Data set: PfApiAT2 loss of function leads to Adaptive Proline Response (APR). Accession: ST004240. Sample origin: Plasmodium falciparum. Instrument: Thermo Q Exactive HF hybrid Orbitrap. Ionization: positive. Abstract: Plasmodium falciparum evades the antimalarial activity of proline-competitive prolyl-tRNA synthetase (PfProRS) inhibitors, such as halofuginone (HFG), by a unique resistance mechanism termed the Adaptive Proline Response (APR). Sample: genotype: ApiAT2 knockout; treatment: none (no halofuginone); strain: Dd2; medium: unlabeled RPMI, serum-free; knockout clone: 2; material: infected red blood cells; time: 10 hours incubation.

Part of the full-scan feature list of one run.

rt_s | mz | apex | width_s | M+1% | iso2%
124 | 172.133 | 7.3e5 | 4 | - | -
124 | 575.503 | 7.1e5 | 2 | 39 | -
124 | 385.346 | 6.3e5 | 2 | 31 | -
124 | 229.143 | 5.5e5 | 4 | - | -
124 | 625.518 | 5.2e5 | 2 | 48 | -
124 | 401.341 | 4.9e5 | 3 | - | -
124 | 229.193 | 3.7e5 | 2 | - | -
124 | 85.065 | 3.6e5 | 3 | - | -
124 | 337.273 | 3.4e5 | 17 | - | -
124 | 752.399 | 3.3e5 | 2 | 45 | -
124 | 597.487 | 3.3e5 | 2 | 61 | -
124 | 210.185 | 3.3e5 | 2 | - | -
124 | 227.164 | 2.9e5 | 3 | - | -
124 | 682.560 | 2.8e5 | 2 | - | -
124 | 627.533 | 2.7e5 | 2 | - | -
124 | 351.216 | 2.6e5 | 3 | - | -
125 | 288.253 | 5.4e5 | 2 | - | -
125 | 370.354 | 5.2e5 | 4 | - | -
125 | 130.159 | 2.0e6 | 2 | - | -
125 | 207.159 | 1.1e6 | 3 | - | -
125 | 118.065 | 1.0e6 | 13 | - | -
125 | 577.519 | 7.5e5 | 4 | 37 | -
125 | 341.304 | 6.2e5 | 18 | - | -
125 | 184.073 | 4.9e5 | 2 | - | -
125 | 186.213 | 2.7e5 | 1 | - | -
125 | 638.571 | 1.1e6 | 19 | - | -
125 | 728.168 | 5.4e5 | 3 | 40 | -
125 | 170.117 | 4.7e5 | 3 | - | -
125 | 613.558 | 4.3e5 | 19 | 36 | -
125 | 186.213 | 4.1e5 | 2 | - | -
125 | 605.550 | 4.0e5 | 4 | 51 | -
125 | 73.065 | 3.5e5 | 3 | - | -
125 | 760.583 | 3.4e5 | 3 | 57 | -
125 | 641.590 | 3.3e5 | 19 | - | -
125 | 520.508 | 2.7e5 | 2 | 34 | -
125 | 170.154 | 2.4e5 | 8 | - | -
125 | 550.628 | 3.5e5 | 7 | - | -
126 | 230.140 | 9.0e5 | 13 | - | -
126 | 285.334 | 2.6e5 | 8 | - | -
126 | 616.175 | 9.5e5 | 3 | 36 | -
126 | 83.060 | 4.1e5 | 6 | - | -
126 | 214.081 | 2.5e5 | 11 | - | -
126 | 639.574 | 5.5e5 | 19 | - | -
127 | 214.100 | 2.5e5 | 9 | - | -
128 | 146.081 | 2.9e5 | 18 | - | -
128 | 214.079 | 2.7e5 | 18 | - | -
128 | 160.023 | 2.7e5 | 10 | - | -
129 | 147.076 | 2.6e5 | 11 | - | -
130 | 284.331 | 1.2e6 | 9 | - | -
130 | 130.159 | 1.9e6 | 7 | 11 | -
130 | 80.948 | 4.2e5 | 10 | - | -
130 | 338.050 | 3.8e5 | 8 | - | -
130 | 340.046 | 3.7e5 | 4 | - | -
130 | 446.053 | 3.3e5 | 7 | - | -
130 | 211.063 | 3.0e5 | 4 | - | -
130 | 187.219 | 2.8e5 | 4 | 18 | -
130 | 336.052 | 2.7e5 | 4 | - | -
130 | 227.033 | 2.6e5 | 8 | - | -
130 | 166.097 | 3.0e5 | 18 | - | -
132 | 444.056 | 2.8e5 | 8 | - | -
132 | 74.096 | 6.7e5 | 9 | - | -
132 | 610.539 | 3.6e5 | 19 | - | -
133 | 640.587 | 7.3e5 | 19 | - | -
133 | 616.175 | 4.0e5 | 1 | 39 | -
133 | 612.555 | 9.9e5 | 19 | - | -
133 | 636.555 | 6.9e5 | 19 | 51 | -
133 | 660.555 | 3.5e5 | 11 | - | -
134 | 462.349 | 3.3e5 | 16 | 45 | -
134 | 637.304 | 2.6e5 | 16 | 38 | -
134 | 339.288 | 1.8e6 | 18 | 24 | 3
134 | 634.539 | 4.1e5 | 19 | - | -
137 | 74.096 | 8.0e5 | 6 | - | -
141 | 185.114 | 3.2e5 | 1 | - | -
142 | 487.297 | 1.9e6 | 6 | 33 | 6
142 | 532.355 | 5.9e5 | 5 | 39 | 8
142 | 272.222 | 2.7e5 | 11 | - | -
142 | 158.154 | 3.8e5 | 11 | - | -
142 | 336.326 | 5.5e5 | 8 | - | -
144 | 185.114 | 2.9e5 | 2 | - | -
145 | 256.227 | 8.3e5 | 6 | 17 | -
145 | 254.211 | 2.9e5 | 5 | - | -
145 | 74.096 | 9.4e5 | 11 | - | -
146 | 250.177 | 8.5e5 | 3 | - | -
146 | 315.133 | 6.2e5 | 7 | 22 | -
146 | 175.148 | 1.6e6 | 3 | 15 | -
146 | 109.101 | 5.6e5 | 4 | 11 | -
146 | 328.320 | 5.4e5 | 3 | 23 | -
146 | 123.081 | 5.4e5 | 29 | 9 | -
146 | 354.336 | 3.6e5 | 11 | - | -
146 | 229.180 | 3.4e5 | 3 | 14 | -
146 | 95.086 | 3.1e5 | 5 | - | -
146 | 240.195 | 2.5e5 | 3 | - | -
146 | 236.162 | 2.4e5 | 3 | - | -
146 | 197.154 | 1.1e6 | 3 | 15 | -
146 | 179.143 | 7.8e5 | 3 | 14 | -
146 | 161.132 | 4.7e5 | 3 | - | -
146 | 372.347 | 4.2e5 | 2 | 23 | -
146 | 352.320 | 3.6e5 | 15 | - | -
146 | 215.164 | 2.8e5 | 3 | - | -
147 | 300.289 | 3.8e5 | 3 | 23 | -
147 | 207.159 | 1.6e6 | 5 | 11 | 11
147 | 200.164 | 1.5e6 | 3 | 12 | -
147 | 183.138 | 2.7e5 | 4 | - | -
147 | 301.118 | 1.9e6 | 11 | 19 | 3
147 | 333.144 | 7.7e5 | 11 | 21 | -
147 | 73.065 | 2.5e5 | 6 | - | -
148 | 186.149 | 4.2e5 | 7 | - | -
149 | 212.164 | 7.6e5 | 4 | 13 | -
149 | 230.175 | 2.6e5 | 4 | - | -
150 | 242.211 | 5.3e5 | 10 | 20 | -
150 | 198.149 | 4.9e5 | 7 | - | -
150 | 125.090 | 4.6e5 | 49 | - | -
151 | 212.092 | 3.1e5 | 9 | - | -
152 | 74.096 | 7.8e5 | 2 | - | -
153 | 172.133 | 9.4e5 | 11 | - | -
153 | 74.096 | 8.2e5 | 3 | - | -
153 | 164.092 | 2.6e5 | 46 | - | -
154 | 155.106 | 5.4e5 | 12 | 14 | -
154 | 650.136 | 3.7e5 | 12 | - | -
154 | 616.175 | 2.2e6 | 8 | 40 | -
154 | 265.003 | 1.3e6 | 45 | - | -
154 | 669.179 | 7.1e5 | 8 | 41 | 37
154 | 651.143 | 4.7e5 | 9 | 65 | -
156 | 74.096 | 7.2e5 | 3 | 5 | -
158 | 127.050 | 1.4e6 | 12 | - | -
158 | 570.170 | 4.2e5 | 9 | 36 | -
159 | 130.159 | 7.9e5 | 3 | - | -
159 | 74.096 | 6.2e5 | 2 | - | -
159 | 258.097 | 2.6e5 | 18 | - | -
161 | 284.331 | 5.6e5 | 25 | - | -
161 | 361.139 | 7.1e5 | 20 | - | -
163 | 683.194 | 2.9e5 | 9 | - | -
163 | 144.982 | 4.2e5 | 1 | - | -
164 | 185.114 | 2.6e5 | 1 | - | -
164 | 630.191 | 8.2e5 | 10 | 43 | -
164 | 127.050 | 1.7e6 | 5 | - | -
164 | 113.035 | 7.8e5 | 9 | - | -
164 | 170.117 | 4.9e5 | 16 | - | -
164 | 100.076 | 3.3e5 | 48 | - | -
166 | 123.081 | 4.9e5 | 10 | - | -
167 | 127.050 | 2.1e6 | 2 | - | -
167 | 113.035 | 9.7e5 | 5 | 5 | -
167 | 251.185 | 7.9e5 | 17 | - | -
167 | 179.128 | 3.0e5 | 13 | - | -
167 | 193.143 | 4.3e5 | 12 | 16 | -
168 | 74.096 | 6.6e5 | 7 | 5 | -
169 | 130.159 | 9.5e5 | 11 | - | -
169 | 108.081 | 8.8e5 | 19 | - | -
169 | 338.049 | 2.9e5 | 15 | - | -
169 | 186.213 | 2.4e5 | 11 | - | -
169 | 192.051 | 3.5e5 | 5 | - | -
169 | 186.230 | 2.5e5 | 25 | - | -
170 | 666.131 | 3.2e5 | 4 | - | -
170 | 188.228 | 3.1e5 | 24 | - | -
170 | 267.097 | 8.1e5 | 4 | - | -
170 | 120.045 | 5.7e5 | 3 | 10 | -
171 | 74.352 | 3.7e5 | 1 | - | -
171 | 687.171 | 2.5e5 | 3 | 50 | -
171 | 74.352 | 9.8e5 | 1 | - | -
171 | 74.351 | 3.8e5 | 1 | - | -
172 | 686.176 | 2.7e5 | 3 | - | -
172 | 616.217 | 2.6e5 | 2 | - | -
172 | 74.463 | 4.5e5 | 2 | - | -
172 | 72.460 | 3.4e5 | 2 | - | -
173 | 74.574 | 3.5e5 | 2 | - | -
173 | 74.463 | 5.3e5 | 2 | - | -
173 | 72.460 | 3.8e5 | 2 | - | -
174 | 108.081 | 3.9e5 | 2 | - | -
174 | 690.106 | 2.7e5 | 2 | - | -
175 | 74.352 | 1.5e6 | 4 | - | -
175 | 619.184 | 1.1e6 | 22 | - | -
175 | 74.463 | 5.3e5 | 1 | - | -
175 | 617.158 | 3.0e5 | 14 | - | -
177 | 74.352 | 1.4e6 | 2 | - | -
177 | 74.351 | 5.5e5 | 8 | - | -
177 | 72.460 | 4.2e5 | 3 | - | -
177 | 667.183 | 2.1e6 | 23 | - | -
177 | 657.202 | 7.2e5 | 18 | 45 | -
177 | 74.574 | 4.3e5 | 9 | - | -
177 | 648.166 | 2.6e5 | 20 | - | -
177 | 650.157 | 6.6e5 | 22 | - | -
178 | 656.156 | 2.9e5 | 23 | - | -
178 | 690.106 | 3.2e5 | 2 | - | -
179 | 655.153 | 1.3e6 | 26 | - | -
179 | 700.136 | 3.0e5 | 20 | - | -
179 | 665.168 | 3.8e5 | 17 | - | -
180 | 74.352 | 1.4e6 | 2 | - | -
180 | 72.460 | 4.0e5 | 2 | - | -
180 | 616.108 | 2.5e5 | 19 | - | -
182 | 611.249 | 3.4e5 | 20 | - | -
182 | 74.352 | 1.5e6 | 2 | - | -
182 | 669.156 | 7.9e5 | 18 | - | -
182 | 74.463 | 5.0e5 | 2 | - | -
182 | 72.460 | 3.9e5 | 2 | - | -
182 | 108.081 | 5.2e5 | 9 | - | -
183 | 74.574 | 2.8e5 | 3 | - | -
184 | 684.141 | 3.2e5 | 20 | - | -
184 | 123.081 | 3.1e5 | 18 | - | -
185 | 74.352 | 1.5e6 | 4 | - | -
185 | 74.463 | 5.2e5 | 3 | - | -
